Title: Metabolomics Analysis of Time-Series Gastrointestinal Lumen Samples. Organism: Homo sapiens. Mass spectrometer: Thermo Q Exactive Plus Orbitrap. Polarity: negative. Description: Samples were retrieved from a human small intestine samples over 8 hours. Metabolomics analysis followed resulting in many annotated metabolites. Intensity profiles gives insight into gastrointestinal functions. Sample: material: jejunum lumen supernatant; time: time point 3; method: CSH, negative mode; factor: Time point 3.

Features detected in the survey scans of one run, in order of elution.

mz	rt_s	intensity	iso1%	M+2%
281.2477	513	1.7e5	-	-
201.6577	513	1.5e5	-	-
494.9194	513	1.0e5	-	-
212.0926	514	4.8e5	-	-
262.0201	514	1.9e5	-	-
217.0379	514	9.4e4	-	-
199.1693	514	1.3e5	-	-
212.0211	515	5.6e5	-	-
135.0340	516	2.5e5	-	-
126.0908	516	1.2e5	-	-
310.9013	516	1.7e5	-	-
139.0055	517	4.1e5	-	-
591.6072	517	9.7e4	-	-
137.0259	517	2.1e5	-	-
316.9831	517	1.9e5	-	-
292.8907	517	1.7e5	-	-
256.2353	518	2.0e5	-	-
619.4597	518	2.5e5	-	-
146.9643	519	1.1e5	-	-
418.9117	519	1.1e5	-	-
218.9625	519	1.1e5	-	-
215.0808	519	1.1e5	-	-
239.0949	519	9.1e4	-	-
135.0344	519	2.3e5	-	-
213.0891	519	1.7e5	-	-
404.9503	519	1.2e5	-	-
146.0232	519	1.2e5	-	-
211.2259	520	2.5e5	-	-
242.9844	520	1.2e5	-	-
140.9851	521	2.1e5	-	-
620.4620	521	1.2e5	-	-
210.9304	521	1.6e5	-	-
486.8987	522	1.3e5	-	-
141.0217	522	1.3e5	-	-
404.8960	522	1.3e5	-	-
409.2434	522	1.1e5	-	-
344.1344	523	1.8e5	-	-
212.1076	523	1.2e5	-	-
137.0260	523	2.0e5	-	-
276.9420	523	1.7e5	-	-
263.0120	523	1.0e5	-	-
212.0483	523	2.1e5	-	-
305.0586	523	1.8e5	-	-
819.6375	523	1.2e5	-	-
262.9263	523	1.1e5	-	-
171.1377	524	1.8e5	-	-
439.2822	524	1.8e5	-	-
213.0204	524	1.7e5	-	-
227.2007	524	1.3e5	-	-
141.0472	525	1.4e5	-	-
297.9966	525	1.3e5	-	-
158.9703	526	7.3e4	-	-
215.0810	526	8.7e4	-	-
201.6555	526	7.9e4	-	-
135.0342	527	2.5e5	-	-
212.0993	527	2.4e5	-	-
394.2615	527	1.1e5	-	-
176.9823	527	1.3e5	-	-
322.8930	527	1.1e5	-	-
213.0889	527	2.2e5	-	-
213.0219	527	1.7e5	-	-
226.0535	528	1.4e5	-	-
270.9741	529	1.1e5	-	-
286.1107	530	1.2e5	-	-
224.0223	530	1.1e5	-	-
135.0344	530	2.2e5	-	-
316.9833	530	2.0e5	-	-
483.3265	531	1.3e5	-	-
332.9944	531	1.2e5	-	-
256.0818	531	1.1e5	-	-
619.4599	531	2.3e5	-	-
819.6377	531	1.9e5	66	-
311.1677	531	1.8e5	-	-
316.1032	531	1.7e5	-	-
322.9475	531	1.6e5	-	-
486.8985	531	1.5e5	-	-
233.9231	531	1.4e5	-	-
434.9797	531	7.2e4	-	-
448.9957	531	7.2e4	-	-
292.8905	531	1.8e5	-	-
426.9809	531	1.8e5	-	-
325.1834	531	1.7e5	-	-
115.9191	531	1.5e5	-	-
777.5903	531	1.2e5	-	-
469.0275	531	7.3e4	-	-
194.9874	532	2.2e5	-	-
188.9704	532	1.7e5	-	-
118.9680	532	1.3e5	-	-
398.9859	532	1.8e5	-	-
213.1330	532	1.7e5	-	-
173.9561	533	2.0e5	-	-
262.9753	533	1.3e5	-	-
344.9293	533	1.9e5	-	-
176.9823	533	1.6e5	-	-
212.0483	533	1.7e5	-	-
232.9643	534	7.2e4	-	-
139.0055	534	3.3e5	-	-
383.1737	534	1.2e5	-	-
212.0992	535	1.8e5	-	-
352.9767	535	1.2e5	-	-
465.3240	535	1.2e5	-	-
213.0890	536	1.6e5	-	-
211.0661	536	1.1e5	-	-
384.9704	536	7.2e4	-	-
211.2263	536	3.2e5	-	-
212.9263	536	3.1e5	-	-
297.9966	536	8.8e4	-	-
359.1524	536	7.3e4	-	-
212.0960	536	2.6e5	-	-
212.0517	537	2.3e5	-	-
348.9649	537	1.1e5	-	-
201.0243	537	2.0e5	-	-
220.9948	537	1.3e5	-	-
263.0119	537	7.1e4	-	-
336.9632	538	1.9e5	-	-
291.0429	538	2.0e5	-	-
277.0275	540	1.0e5	-	-
135.0342	540	2.8e5	-	-
118.0282	540	2.0e5	-	-
418.9118	540	1.1e5	-	-
215.0670	540	8.9e4	-	-
116.9709	541	2.6e5	-	-
212.0497	541	1.8e5	-	-
171.1013	541	1.5e5	-	-
216.9957	541	7.1e4	-	-
215.0803	541	7.4e4	-	-
322.8930	542	1.3e5	-	-
160.9723	542	7.6e4	-	-
141.0089	542	1.5e5	-	-
262.9264	543	1.6e5	-	-
141.0217	543	1.7e5	-	-
213.1354	543	1.5e5	-	-
217.0380	543	1.2e5	-	-
508.9350	543	1.2e5	-	-
148.1116	545	1.6e5	-	-
213.0175	545	1.5e5	-	-
215.0810	545	1.2e5	-	-
288.9080	545	1.0e5	-	-
242.9846	546	1.3e5	-	-
469.0275	546	1.3e5	-	-
212.1344	547	5.5e5	-	-
211.2267	547	2.6e5	-	-
213.0191	547	1.6e5	-	-
391.2728	547	1.1e5	-	-
212.0510	547	3.0e5	-	-
212.9263	547	2.5e5	-	-
370.8675	547	1.3e5	-	-
284.2668	548	1.7e5	-	-
297.9967	548	1.0e5	-	-
450.3135	548	1.2e5	-	-
157.0855	548	1.4e5	-	-
373.0458	548	1.2e5	-	-
216.9956	548	7.1e4	-	-
137.0260	549	2.8e5	-	-
176.9824	549	1.4e5	-	-
196.0238	549	1.0e5	-	-
394.2620	549	1.5e5	-	-
212.0516	550	2.9e5	-	-
140.9842	550	1.9e5	-	-
440.9479	550	7.2e4	-	-
213.0203	551	1.6e5	-	-
135.0342	551	3.1e5	-	-
213.0888	551	1.8e5	-	-
141.0218	551	1.6e5	-	-
336.9088	552	1.5e5	-	-
322.8930	552	1.2e5	-	-
216.9957	552	7.4e4	-	-
468.9691	553	1.0e5	-	-
220.9948	553	7.1e4	-	-
427.0169	553	1.1e5	-	-
159.9775	553	1.1e5	-	-
256.0820	553	7.3e4	-	-
155.9455	554	1.3e5	-	-
404.8960	554	1.3e5	-	-
138.0181	554	1.2e5	-	-
344.9293	554	2.5e5	-	-
404.9500	554	1.2e5	-	-
126.9973	554	8.5e4	-	-
135.0342	555	2.6e5	-	-
215.0810	555	9.6e4	-	-
212.0961	556	2.4e5	-	-
116.9270	556	1.5e5	-	-
224.0221	556	1.3e5	-	-
359.1522	556	7.4e4	-	-
486.8988	557	1.3e5	-	-
310.9012	557	1.4e5	-	-
445.2202	558	1.5e5	-	-
288.0298	558	1.4e5	-	-
220.0189	558	1.4e5	-	-
418.9661	558	7.4e4	-	-
129.0905	560	1.4e5	-	-
508.9836	560	1.1e5	-	-
577.4130	560	7.4e4	-	-
212.0516	560	3.3e5	-	-
192.9572	561	1.5e5	-	-
136.9897	561	1.5e5	-	-
199.1694	561	1.2e5	-	-
139.0055	562	4.7e5	-	-
412.9167	562	1.4e5	-	-
256.2354	562	2.1e5	-	-
